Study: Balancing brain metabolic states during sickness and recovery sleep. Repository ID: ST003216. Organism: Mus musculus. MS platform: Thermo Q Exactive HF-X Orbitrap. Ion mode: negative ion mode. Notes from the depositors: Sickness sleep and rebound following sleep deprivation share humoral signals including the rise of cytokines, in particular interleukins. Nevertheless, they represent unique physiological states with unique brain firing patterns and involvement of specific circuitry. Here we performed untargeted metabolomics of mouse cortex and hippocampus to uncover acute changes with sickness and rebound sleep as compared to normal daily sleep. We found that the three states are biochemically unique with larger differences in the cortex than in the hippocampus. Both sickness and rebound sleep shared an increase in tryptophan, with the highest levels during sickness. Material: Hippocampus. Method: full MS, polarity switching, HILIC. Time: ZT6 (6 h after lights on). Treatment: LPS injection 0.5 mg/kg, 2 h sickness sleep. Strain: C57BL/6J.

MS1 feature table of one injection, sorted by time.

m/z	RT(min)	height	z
131.0590	8.72	1.8e6	-
346.0405	8.72	1.2e6	-
125.0177	8.72	1.1e6	-
202.0720	8.72	1.1e6	1
134.0468	8.72	5.3e5	-
386.1460	8.72	5.0e5	-
86.0247	8.72	2.9e5	-
157.1232	8.74	3.7e6	-
110.9851	8.74	2.2e6	-
392.2009	8.75	3.5e6	1
89.0373	8.75	9.9e5	-
96.0202	8.75	9.5e5	-
92.0474	8.75	7.9e5	-
283.1134	8.75	6.2e5	-
654.3402	8.75	5.4e5	-
785.4103	8.75	3.3e5	-
146.0246	8.75	3.3e5	-
97.0280	8.75	3.0e5	-
78.9569	8.75	2.9e5	-
86.5148	8.77	3.1e6	-
86.5157	8.77	2.5e6	-
608.1949	8.77	2.0e6	1
477.1250	8.77	1.8e6	1
739.2651	8.77	6.1e5	1
341.1495	8.77	5.3e5	-
523.2703	8.77	4.0e5	-
86.7656	8.77	3.8e5	-
249.0549	8.77	3.6e5	-
211.0012	8.77	3.2e5	-
88.2813	8.77	2.9e5	-
693.1193	8.79	4.4e6	1
219.1753	8.79	3.4e6	-
253.1305	8.79	5.6e5	-
347.9374	8.79	3.9e5	-
344.1885	8.79	3.9e5	-
96.9690	8.81	1.6e6	-
346.1048	8.81	1.5e6	1
84.0090	8.81	1.4e6	-
346.0751	8.81	5.6e5	-
242.0546	8.81	5.4e5	-
331.5552	8.81	3.4e5	-
88.0472	8.83	1.2e6	-
145.0611	8.83	8.0e5	-
458.0482	8.83	6.4e5	-
664.1177	8.83	3.7e5	-
424.0329	8.83	3.1e5	-
96.9695	8.85	1.7e6	-
153.0358	8.85	6.9e5	-
215.1147	8.85	3.6e5	-
126.0307	8.85	3.6e5	-
91.0220	8.87	4.4e6	-
161.0453	8.87	2.9e6	-
166.9935	8.87	1.5e6	-
138.0195	8.88	3.6e6	-
653.1400	8.88	3.1e6	1
76.5200	8.88	2.3e6	-
84.0090	8.88	1.3e6	-
89.0437	8.88	1.1e6	-
146.0457	8.88	8.8e5	-
108.0123	8.88	5.6e5	-
793.1719	8.88	3.7e5	1
418.0689	8.90	1.2e6	-
431.0908	8.90	1.1e6	-
302.0993	8.90	3.6e5	-
115.0763	8.92	4.7e6	-
306.1183	8.92	2.1e6	1
306.0845	8.92	1.3e6	-
306.0897	8.92	1.1e6	-
306.0598	8.92	7.0e5	-
135.5405	8.92	5.8e5	-
153.5363	8.92	3.8e5	-
305.9803	8.92	3.2e5	-
306.1057	8.92	3.1e5	-
93.0345	8.94	3.9e6	-
124.0072	8.94	2.9e6	-
254.0781	8.94	1.7e6	1
228.0988	8.94	1.4e6	-
307.6415	8.94	4.3e5	-
304.5229	8.94	4.2e5	-
166.0509	8.94	3.3e5	-
307.0743	8.96	4.1e6	-
138.0195	8.96	3.9e6	-
76.5201	8.96	3.6e6	-
613.1604	8.96	3.6e6	1
76.5207	8.96	3.1e6	-
288.0658	8.96	2.1e6	1
102.0559	8.96	1.9e6	-
84.0090	8.96	1.6e6	-
218.0668	8.96	1.2e6	1
210.0883	8.96	1.1e6	-
143.0461	8.96	1.0e6	-
969.1865	8.96	9.1e5	1
129.5406	8.96	9.1e5	-
177.0338	8.96	7.0e5	-
808.1717	8.96	5.1e5	-
197.0566	8.96	4.9e5	-
153.0668	8.96	4.9e5	-
99.0450	8.96	4.7e5	-
76.7708	8.96	4.3e5	-
286.0600	8.96	4.3e5	-
